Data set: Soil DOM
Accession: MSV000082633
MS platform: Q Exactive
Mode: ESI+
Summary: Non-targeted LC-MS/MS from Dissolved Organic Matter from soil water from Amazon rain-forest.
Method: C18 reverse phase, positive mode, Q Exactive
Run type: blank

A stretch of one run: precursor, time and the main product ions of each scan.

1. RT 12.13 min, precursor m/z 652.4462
89.927 : 16
91.914 : 16
278.127 : 20
290.154 : 19
294.889 : 20
327.075 : 167
383.140 : 328
439.202 : 542
495.264 : 999
551.326 : 694
607.389 : 550

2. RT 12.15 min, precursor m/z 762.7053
163.148 : 11
210.184 : 999
227.211 : 227
228.195 : 24
408.344 : 45
425.372 : 107
530.489 : 33
547.518 : 109

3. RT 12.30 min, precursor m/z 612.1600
91.057 : 70
223.063 : 237
225.042 : 206
227.021 : 22
268.977 : 12
281.049 : 105
282.278 : 21
283.028 : 68
285.010 : 67
297.081 : 128
299.060 : 999
355.069 : 267
373.076 : 42

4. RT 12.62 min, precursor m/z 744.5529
219.173 : 25
237.054 : 174
241.121 : 61
249.110 : 13
269.079 : 102
293.116 : 687
297.184 : 70
309.185 : 14
311.127 : 67
325.142 : 476
331.095 : 25
349.179 : 482
381.205 : 999
387.158 : 163
405.241 : 60
415.227 : 22
421.309 : 68
437.267 : 189
443.220 : 208
471.288 : 36
475.246 : 28
499.282 : 235
531.309 : 65
555.345 : 115
583.410 : 12
587.368 : 46
611.409 : 61
667.467 : 21

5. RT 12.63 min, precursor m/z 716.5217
106.037 : 27
237.054 : 153
252.931 : 27
269.079 : 101
293.116 : 640
310.854 : 33
311.127 : 52
325.142 : 388
344.728 : 27
349.178 : 511
381.205 : 999
387.158 : 100
437.268 : 165
443.219 : 237
499.284 : 200
531.312 : 28
555.344 : 43

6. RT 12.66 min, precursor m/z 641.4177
104.877 : 17
301.215 : 190
315.100 : 126
322.392 : 17
341.212 : 164
345.182 : 26
371.163 : 272
385.220 : 20
389.172 : 35
396.928 : 21
401.244 : 38
427.226 : 314
445.235 : 146
470.213 : 21
483.290 : 137
501.298 : 188
511.281 : 27
539.352 : 24
549.335 : 27
565.369 : 26
567.351 : 25
623.415 : 26
641.418 : 999

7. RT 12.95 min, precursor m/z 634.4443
91.911 : 35
343.134 : 31
361.142 : 620
402.181 : 109
417.204 : 999
458.243 : 228
473.267 : 764
529.329 : 566
547.338 : 135

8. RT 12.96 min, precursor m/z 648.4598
102.128 : 27
123.044 : 20
238.098 : 15
294.160 : 45
319.096 : 54
329.115 : 19
343.131 : 29
346.117 : 29
350.223 : 19
361.142 : 651
375.157 : 51
385.178 : 34
402.181 : 99
417.204 : 999
418.213 : 19
431.217 : 23
441.239 : 22
443.219 : 15
458.243 : 288
473.267 : 684
474.274 : 63
488.288 : 22
491.278 : 23
514.307 : 29
529.329 : 562
532.317 : 22
546.334 : 19
547.339 : 103

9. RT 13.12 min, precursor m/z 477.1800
87.887 : 40
136.102 : 36
264.871 : 167
282.882 : 81
284.883 : 50
350.065 : 43
355.065 : 51
369.080 : 81
384.815 : 44
391.104 : 69
409.112 : 165
411.128 : 459
413.142 : 525
431.154 : 999
449.162 : 434
454.170 : 213

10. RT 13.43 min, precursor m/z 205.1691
88.968 : 20
90.948 : 23
105.934 : 27
128.076 : 23
128.951 : 147
135.945 : 28
146.961 : 46
149.023 : 118
163.940 : 50
176.971 : 88
181.950 : 36
194.981 : 26
205.169 : 999
